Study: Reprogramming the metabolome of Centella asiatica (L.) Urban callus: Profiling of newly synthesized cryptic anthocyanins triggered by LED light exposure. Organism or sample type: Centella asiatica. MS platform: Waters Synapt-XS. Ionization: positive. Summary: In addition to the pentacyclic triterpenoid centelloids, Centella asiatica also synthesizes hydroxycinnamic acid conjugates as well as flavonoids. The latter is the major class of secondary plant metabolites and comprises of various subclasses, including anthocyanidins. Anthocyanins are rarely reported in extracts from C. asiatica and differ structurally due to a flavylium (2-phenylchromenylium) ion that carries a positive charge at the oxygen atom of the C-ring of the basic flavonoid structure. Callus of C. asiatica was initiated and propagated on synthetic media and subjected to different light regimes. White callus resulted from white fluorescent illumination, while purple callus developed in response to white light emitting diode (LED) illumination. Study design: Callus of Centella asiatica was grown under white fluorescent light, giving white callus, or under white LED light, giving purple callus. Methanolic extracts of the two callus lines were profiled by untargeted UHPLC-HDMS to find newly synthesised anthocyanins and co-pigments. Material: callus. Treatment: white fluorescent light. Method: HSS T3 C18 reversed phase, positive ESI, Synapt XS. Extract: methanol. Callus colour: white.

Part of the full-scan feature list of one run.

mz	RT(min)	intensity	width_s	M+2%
229.161	12.01	2.1e2	6	-
359.273	12.02	2.5e2	6	-
354.316	12.03	4.2e2	16	-
280.121	12.03	3.4e2	9	-
364.302	12.04	2.2e2	3	-
194.137	12.05	2.7e2	7	-
351.249	12.05	1.9e2	6	-
174.144	12.06	2.3e2	6	-
224.148	12.07	3.4e2	5	-
187.144	12.08	3.7e2	4	-
224.151	12.09	3.1e2	2	-
166.112	12.11	2.7e2	4	-
174.143	12.11	2.5e2	15	-
359.272	12.11	2.4e2	9	-
229.160	12.12	2.2e2	5	-
165.129	12.13	2.9e2	25	-
295.253	12.13	2.1e2	4	-
280.122	12.14	3.4e2	14	-
408.329	12.14	1.9e2	2	-
194.132	12.16	2.6e2	3	-
248.192	12.17	2.4e2	7	-
171.165	12.17	3.7e2	14	-
224.149	12.18	3.5e2	6	-
246.173	12.18	2.2e2	2	-
229.166	12.18	2.0e2	2	-
224.149	12.23	3.4e2	4	-
337.267	12.23	2.1e2	4	-
207.149	12.23	1.9e2	3	-
229.160	12.25	3.0e2	8	-
224.152	12.25	2.7e2	2	-
166.113	12.26	2.0e2	5	-
506.273	12.26	2.3e2	3	-
165.129	12.29	2.9e2	5	-
194.136	12.31	2.3e2	6	-
248.190	12.32	2.3e2	5	-
187.143	12.33	3.3e2	17	-
224.148	12.33	2.9e2	2	-
242.306	12.34	5.7e2	3	-
354.318	12.37	3.3e2	8	-
224.151	12.37	3.2e2	2	-
359.271	12.37	2.8e2	6	-
248.188	12.37	2.1e2	2	-
165.127	12.39	2.2e2	5	-
248.194	12.39	2.2e2	2	-
248.187	12.41	2.2e2	1	-
290.295	12.42	3.1e2	3	-
280.123	12.42	2.4e2	1	-
166.112	12.42	2.1e2	2	-
337.260	12.43	2.0e2	2	-
337.266	12.43	2.2e2	10	-
359.276	12.44	2.8e2	3	-
248.191	12.44	2.6e2	4	-
229.161	12.45	2.1e2	7	-
165.132	12.46	2.0e2	2	-
219.194	12.46	3.6e2	2	-
318.306	12.47	5.9e2	2	-
194.134	12.47	2.2e2	7	-
170.111	12.48	1.9e2	3	-
174.144	12.48	2.8e2	16	-
280.122	12.49	3.3e2	5	-
281.272	12.51	2.0e2	4	-
166.113	12.51	2.0e2	4	-
359.273	12.52	3.1e2	6	-
337.266	12.52	2.4e2	3	-
342.135	12.54	2.0e2	2	-
281.268	12.54	2.2e2	2	-
319.254	12.54	2.0e2	5	-
337.264	12.55	2.2e2	2	-
165.129	12.56	3.0e2	12	-
194.137	12.57	2.3e2	1	-
359.266	12.58	2.2e2	2	-
354.314	12.58	3.5e2	5	-
279.180	12.58	2.1e2	6	-
297.270	12.60	2.3e2	6	-
279.185	12.61	2.0e2	4	-
359.274	12.65	3.2e2	7	-
297.265	12.66	2.6e2	1	-
214.271	12.66	2.4e2	3	-
166.111	12.66	2.4e2	5	-
250.197	12.67	2.4e2	3	-
224.150	12.68	3.8e2	16	-
174.145	12.68	2.8e2	3	-
187.143	12.71	3.8e2	20	-
174.143	12.71	2.5e2	4	-
297.267	12.71	2.6e2	2	-
359.269	12.71	3.1e2	2	-
280.120	12.71	2.5e2	3	-
342.137	12.74	2.0e2	2	-
337.267	12.75	2.2e2	7	-
225.154	12.75	2.0e2	9	-
337.262	12.75	2.5e2	10	-
297.268	12.76	2.3e2	3	-
198.203	12.76	2.3e2	3	-
158.111	12.77	2.1e2	2	-
174.146	12.78	2.3e2	3	-
240.254	12.78	2.8e2	2	-
229.160	12.78	2.4e2	4	-
359.270	12.79	2.8e2	2	-
224.149	12.79	3.3e2	6	-
248.192	12.80	3.0e2	11	-
342.132	12.80	2.6e2	3	-
319.251	12.80	2.5e2	16	-
194.135	12.82	2.6e2	4	-
359.275	12.83	2.8e2	3	-
229.163	12.84	3.1e2	23	-
359.269	12.84	3.1e2	3	-
297.266	12.84	2.6e2	1	-
174.144	12.84	2.5e2	5	-
351.245	12.84	2.0e2	6	-
319.255	12.85	2.6e2	3	-
337.260	12.85	2.2e2	6	-
187.144	12.86	3.3e2	32	-
171.165	12.87	4.4e2	38	-
170.110	12.87	2.1e2	5	-
242.307	12.88	6.8e2	8	-
248.194	12.89	2.2e2	3	-
224.151	12.89	3.0e2	3	-
194.138	12.89	1.9e2	3	-
359.271	12.90	2.8e2	2	-
166.113	12.90	2.6e2	16	-
281.270	12.90	2.2e2	2	-
248.192	12.91	2.4e2	3	-
174.143	12.91	2.2e2	3	-
316.313	12.91	5.7e2	2	-
225.162	12.94	1.9e2	1	-
165.131	12.95	2.3e2	3	-
342.134	12.95	2.0e2	4	-
174.147	12.96	2.4e2	1	-
194.134	12.96	2.1e2	5	-
365.141	12.96	2.0e2	3	-
171.163	12.97	3.9e2	2	-
174.143	12.97	2.8e2	4	-
199.201	12.98	2.6e2	2	-
365.137	12.98	1.9e2	3	-
229.163	12.99	2.8e2	10	-
342.129	13.00	2.3e2	5	-
354.317	13.00	4.5e2	39	-
158.170	13.00	3.6e2	2	-
337.264	13.01	3.1e2	2	-
224.153	13.03	2.6e2	2	-
166.112	13.03	2.2e2	9	-
297.272	13.03	2.2e2	2	-
194.137	13.03	2.2e2	3	-
230.159	13.04	2.6e2	3	-
337.260	13.04	2.6e2	10	-
280.118	13.05	2.6e2	2	-
165.128	13.06	3.1e2	14	-
359.266	13.07	3.3e2	5	-
354.312	13.07	3.8e2	2	-
280.123	13.08	2.1e2	2	-
242.305	13.08	3.4e2	5	-
165.128	13.08	2.6e2	1	-
319.254	13.09	2.1e2	1	-
575.562	13.09	2.0e2	2	-
248.191	13.09	2.6e2	3	-
455.390	13.09	2.5e2	2	-
351.242	13.09	2.3e2	3	-
743.463	13.10	3.0e2	1	-
199.200	13.11	2.1e2	6	-
279.182	13.11	1.9e2	3	-
298.299	13.12	3.0e2	2	-
158.110	13.12	1.9e2	2	-
171.165	13.12	4.1e2	12	-
248.193	13.13	2.8e2	2	-
319.255	13.14	2.0e2	3	-
319.248	13.14	2.6e2	3	-
230.162	13.14	2.3e2	29	-
583.315	13.15	2.8e2	3	-
229.160	13.15	2.3e2	7	-
318.330	13.16	2.3e2	2	-
280.122	13.17	3.6e2	8	-
370.289	13.18	2.1e2	2	-
166.114	13.18	2.2e2	5	-
370.283	13.19	2.6e2	1	-
177.071	13.20	2.4e2	2	-
359.273	13.20	4.5e2	17	-
224.150	13.21	4.0e2	2	-
158.110	13.21	3.1e2	4	-
166.111	13.21	2.5e2	5	-
165.129	13.23	3.6e2	14	-
206.207	13.24	2.1e2	2	-
224.147	13.24	3.1e2	2	-
174.144	13.25	3.0e2	10	-
165.127	13.25	2.9e2	2	-
337.265	13.25	2.3e2	5	-
351.244	13.25	2.0e2	4	-
194.139	13.25	2.0e2	2	-
248.192	13.26	4.0e2	3	-
365.144	13.26	2.0e2	2	-
280.124	13.28	2.9e2	3	-
319.257	13.28	2.0e2	3	-
225.156	13.28	2.4e2	13	-
319.250	13.28	2.6e2	6	-
342.135	13.28	2.1e2	3	-
199.198	13.29	2.5e2	10	-
174.142	13.31	2.7e2	8	-
280.119	13.31	2.6e2	3	-
171.165	13.31	4.4e2	22	-
229.165	13.32	3.0e2	8	-
242.305	13.33	2.9e2	1	-
